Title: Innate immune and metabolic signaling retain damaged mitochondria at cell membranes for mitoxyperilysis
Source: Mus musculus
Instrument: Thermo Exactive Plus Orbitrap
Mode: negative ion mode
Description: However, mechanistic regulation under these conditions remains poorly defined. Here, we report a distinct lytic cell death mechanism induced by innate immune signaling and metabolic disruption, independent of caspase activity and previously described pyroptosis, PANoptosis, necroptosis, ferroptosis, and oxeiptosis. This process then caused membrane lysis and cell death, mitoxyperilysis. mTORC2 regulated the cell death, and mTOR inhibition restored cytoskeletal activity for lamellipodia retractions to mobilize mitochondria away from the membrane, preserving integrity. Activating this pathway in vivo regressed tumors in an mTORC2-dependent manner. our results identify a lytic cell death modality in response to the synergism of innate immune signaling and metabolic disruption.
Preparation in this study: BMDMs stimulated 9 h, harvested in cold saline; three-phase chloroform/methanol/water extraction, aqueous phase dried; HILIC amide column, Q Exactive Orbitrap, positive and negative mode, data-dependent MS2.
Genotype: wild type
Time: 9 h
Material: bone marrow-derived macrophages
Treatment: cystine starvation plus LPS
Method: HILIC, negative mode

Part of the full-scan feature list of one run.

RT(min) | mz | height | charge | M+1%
9.40 | 197.0430 | 1.9e5 | - | -
9.40 | 296.0818 | 1.7e5 | - | -
9.40 | 143.0712 | 1.6e5 | - | -
9.40 | 75.0084 | 1.6e5 | - | -
9.40 | 338.9861 | 1.5e5 | - | -
9.40 | 87.0449 | 1.4e5 | - | -
9.40 | 88.0038 | 1.4e5 | - | -
9.40 | 806.5005 | 1.2e5 | - | -
9.40 | 96.9600 | 1.1e5 | - | -
9.40 | 171.0661 | 9.2e4 | - | -
9.40 | 597.3042 | 9.1e4 | - | -
9.40 | 599.3200 | 8.8e4 | 1 | 42
9.40 | 290.9627 | 8.7e4 | - | -
9.40 | 362.9812 | 7.9e4 | - | -
9.40 | 164.0353 | 7.5e4 | - | -
9.40 | 108.0453 | 7.3e4 | - | -
9.40 | 115.0037 | 6.8e4 | - | -
9.40 | 127.0401 | 6.2e4 | - | -
9.40 | 143.0348 | 5.6e4 | - | -
9.40 | 268.9366 | 5.1e4 | - | -
9.40 | 171.1390 | 4.8e4 | - | -
9.40 | 449.2485 | 4.4e4 | - | -
9.40 | 699.4992 | 4.4e4 | - | -
9.40 | 241.0116 | 3.8e4 | - | -
9.44 | 208.9597 | 7.7e5 | - | -
9.44 | 111.0199 | 7.1e5 | - | -
9.44 | 415.0942 | 4.7e5 | - | -
9.44 | 485.0993 | 4.1e5 | - | -
9.44 | 118.9694 | 3.6e5 | - | -
9.44 | 811.5351 | 3.3e5 | - | -
9.44 | 619.2901 | 3.3e5 | 1 | 44
9.44 | 74.0065 | 2.8e5 | - | -
9.44 | 266.9181 | 2.8e5 | - | -
9.44 | 155.0016 | 2.8e5 | - | -
9.44 | 324.9914 | 2.5e5 | - | -
9.44 | 837.5519 | 2.0e5 | - | -
9.44 | 172.9985 | 2.0e5 | - | -
9.44 | 151.0012 | 1.9e5 | - | -
9.44 | 119.0169 | 1.4e5 | - | -
9.44 | 158.9390 | 1.3e5 | - | -
9.44 | 265.0744 | 1.3e5 | - | -
9.44 | 223.0196 | 1.2e5 | - | -
9.44 | 101.0243 | 1.2e5 | - | -
9.44 | 832.5148 | 1.1e5 | - | -
9.44 | 111.0087 | 1.0e5 | - | -
9.44 | 129.0351 | 7.6e4 | - | -
9.44 | 157.0869 | 7.5e4 | - | -
9.44 | 326.8739 | 7.5e4 | - | -
9.44 | 324.8768 | 7.1e4 | - | -
9.44 | 85.0377 | 7.1e4 | - | -
9.44 | 174.9957 | 6.8e4 | - | -
9.44 | 165.0192 | 6.5e4 | - | -
9.44 | 267.0481 | 6.5e4 | - | -
9.44 | 213.9967 | 5.8e4 | - | -
9.44 | 227.1287 | 5.7e4 | - | -
9.44 | 175.0611 | 5.4e4 | - | -
9.44 | 88.9878 | 5.1e4 | - | -
9.44 | 340.9832 | 4.3e4 | - | -
9.44 | 839.5672 | 4.3e4 | - | -
9.44 | 245.0428 | 3.9e4 | - | -
9.48 | 391.0498 | 9.1e5 | 1 | 17
9.48 | 834.5304 | 7.3e5 | - | -
9.48 | 201.1131 | 6.6e5 | 1 | 10
9.48 | 187.0974 | 3.3e5 | - | -
9.48 | 228.9443 | 3.1e5 | - | -
9.48 | 172.9912 | 2.9e5 | - | -
9.48 | 210.9568 | 2.1e5 | - | -
9.48 | 808.5157 | 2.1e5 | - | -
9.48 | 667.1910 | 1.9e5 | 1 | 35
9.48 | 268.9151 | 1.7e5 | - | -
9.48 | 157.0504 | 1.4e5 | - | -
9.48 | 449.0081 | 1.3e5 | - | -
9.48 | 193.0482 | 1.0e5 | - | -
9.48 | 255.0874 | 1.0e5 | - | -
9.48 | 171.0595 | 9.9e4 | - | -
9.48 | 117.0345 | 9.2e4 | - | -
9.48 | 144.0453 | 9.0e4 | - | -
9.48 | 433.0164 | 8.2e4 | - | -
9.48 | 158.0610 | 8.1e4 | - | -
9.48 | 248.9971 | 7.6e4 | - | -
9.48 | 193.0463 | 6.8e4 | - | -
9.48 | 96.9765 | 5.6e4 | - | -
9.48 | 621.3061 | 5.6e4 | - | -
9.48 | 384.8327 | 5.5e4 | - | -
9.48 | 132.9543 | 5.4e4 | - | -
9.48 | 829.4897 | 4.9e4 | - | -
9.48 | 199.0974 | 4.9e4 | - | -
9.48 | 229.9445 | 4.7e4 | - | -
9.48 | 270.0074 | 4.5e4 | - | -
9.48 | 382.8354 | 4.4e4 | - | -
9.48 | 74.0056 | 4.2e4 | - | -
9.52 | 293.0961 | 5.4e5 | - | -
9.52 | 71.0134 | 4.5e5 | - | -
9.52 | 158.0458 | 3.3e5 | - | -
9.52 | 173.0818 | 2.8e5 | - | -
9.52 | 137.0243 | 9.8e4 | - | -
9.52 | 244.9362 | 8.9e4 | - | -
9.52 | 246.9332 | 8.7e4 | - | -
9.52 | 451.0051 | 8.2e4 | - | -
9.52 | 301.1207 | 7.5e4 | - | -
9.52 | 396.0867 | 7.3e4 | - | -
9.56 | 172.0978 | 1.5e5 | - | -
9.56 | 137.0356 | 1.0e5 | - | -
9.56 | 160.8691 | 9.8e4 | - | -
9.56 | 831.5056 | 9.2e4 | - | -
9.60 | 248.0797 | 6.0e5 | 2 | 20
9.60 | 863.5669 | 4.1e5 | 1 | 47
9.60 | 145.0506 | 1.8e5 | - | -
9.60 | 849.5538 | 6.4e4 | 1 | 63
9.60 | 404.1859 | 5.3e4 | - | -
9.60 | 848.5420 | 5.3e4 | - | -
9.60 | 275.1033 | 4.1e4 | - | -
9.60 | 237.0766 | 3.9e4 | - | -
9.64 | 288.1271 | 4.1e5 | 1 | 16
9.64 | 442.6764 | 1.7e5 | - | -
9.64 | 502.6318 | 1.3e5 | - | -
9.64 | 130.9571 | 1.1e5 | - | -
9.64 | 504.6287 | 9.0e4 | - | -
9.64 | 324.1039 | 8.5e4 | - | -
9.64 | 400.1011 | 7.7e4 | - | -
9.64 | 69.0341 | 7.0e4 | - | -
9.64 | 560.5913 | 6.2e4 | - | -
9.64 | 448.6677 | 4.5e4 | - | -
9.64 | 798.3982 | 4.2e4 | - | -
9.64 | 232.0976 | 3.7e4 | - | -
9.68 | 309.0911 | 1.0e6 | 1 | 13
9.68 | 833.5208 | 9.8e5 | - | -
9.68 | 326.7593 | 4.2e5 | - | -
9.68 | 113.0244 | 3.8e5 | - | -
9.68 | 159.0662 | 2.3e5 | - | -
9.68 | 119.9469 | 1.8e5 | - | -
9.68 | 345.0681 | 1.4e5 | - | -
9.68 | 97.0658 | 1.0e5 | - | -
9.68 | 500.6347 | 9.3e4 | - | -
9.68 | 307.0755 | 8.6e4 | - | -
9.68 | 382.7209 | 8.5e4 | - | -
9.68 | 506.6258 | 6.7e4 | - | -
9.68 | 121.9440 | 6.5e4 | - | -
9.68 | 379.1429 | 6.2e4 | - | -
9.68 | 149.0607 | 6.1e4 | - | -
9.68 | 301.0512 | 5.8e4 | - | -
9.68 | 893.4954 | 4.8e4 | - | -
9.68 | 261.0878 | 4.6e4 | - | -
9.68 | 347.0648 | 4.3e4 | - | -
9.68 | 236.0094 | 4.2e4 | - | -
9.72 | 210.8422 | 7.0e5 | - | -
9.72 | 171.8317 | 4.3e5 | - | -
9.72 | 444.6735 | 1.8e5 | - | -
9.72 | 386.7150 | 1.6e5 | - | -
9.72 | 446.6704 | 1.1e5 | - | -
9.72 | 182.0458 | 8.3e4 | - | -
9.72 | 666.3647 | 6.7e4 | - | -
9.72 | 323.1069 | 5.8e4 | - | -
9.72 | 284.7746 | 5.1e4 | - | -
9.72 | 390.7092 | 4.5e4 | - | -
9.72 | 498.6380 | 4.4e4 | - | -
9.72 | 140.0352 | 4.1e4 | - | -
9.76 | 127.8973 | 6.5e5 | - | -
9.76 | 208.8451 | 5.4e5 | - | -
9.76 | 154.8807 | 4.1e5 | - | -
9.76 | 272.7946 | 3.9e5 | - | -
9.76 | 212.8392 | 3.7e5 | - | -
9.76 | 328.7563 | 3.5e5 | - | -
9.76 | 134.0611 | 3.2e5 | - | -
9.76 | 807.5053 | 2.9e5 | - | -
9.76 | 324.7622 | 2.1e5 | - | -
9.76 | 384.7179 | 2.1e5 | - | -
9.76 | 330.7534 | 1.6e5 | - | -
9.76 | 173.8289 | 1.4e5 | - | -
9.76 | 274.1114 | 1.3e5 | - | -
9.76 | 630.3885 | 1.3e5 | - | -
9.76 | 438.1702 | 1.0e5 | - | -
9.76 | 805.4902 | 9.9e4 | - | -
9.76 | 189.1131 | 8.5e4 | - | -
9.76 | 245.1025 | 8.3e4 | - | -
9.76 | 214.8362 | 7.7e4 | - | -
9.76 | 899.5322 | 7.4e4 | - | -
9.76 | 214.0275 | 6.0e4 | - | -
9.76 | 128.9993 | 5.8e4 | - | -
9.76 | 440.6795 | 5.4e4 | - | -
9.76 | 98.0247 | 5.0e4 | - | -
9.76 | 302.0644 | 4.9e4 | - | -
9.76 | 558.5944 | 4.8e4 | - | -
9.80 | 349.1057 | 8.0e5 | 1 | 14
9.80 | 223.7982 | 3.3e5 | - | -
9.80 | 511.3035 | 3.2e5 | 1 | 23
9.80 | 245.0930 | 3.0e5 | - | -
9.80 | 277.1190 | 2.2e5 | - | -
9.80 | 300.0391 | 1.7e5 | - | -
9.80 | 225.7956 | 1.6e5 | - | -
9.80 | 337.0393 | 1.2e5 | - | -
9.80 | 153.8686 | 1.1e5 | - | -
9.80 | 152.9393 | 1.0e5 | - | -
9.80 | 241.0718 | 1.0e5 | - | -
9.80 | 388.7119 | 1.0e5 | - | -
9.80 | 274.7916 | 8.8e4 | - | -
9.80 | 356.0938 | 6.8e4 | - | -
9.80 | 170.0458 | 6.6e4 | - | -
9.80 | 495.1420 | 6.6e4 | - | -
9.80 | 155.8656 | 6.3e4 | - | -
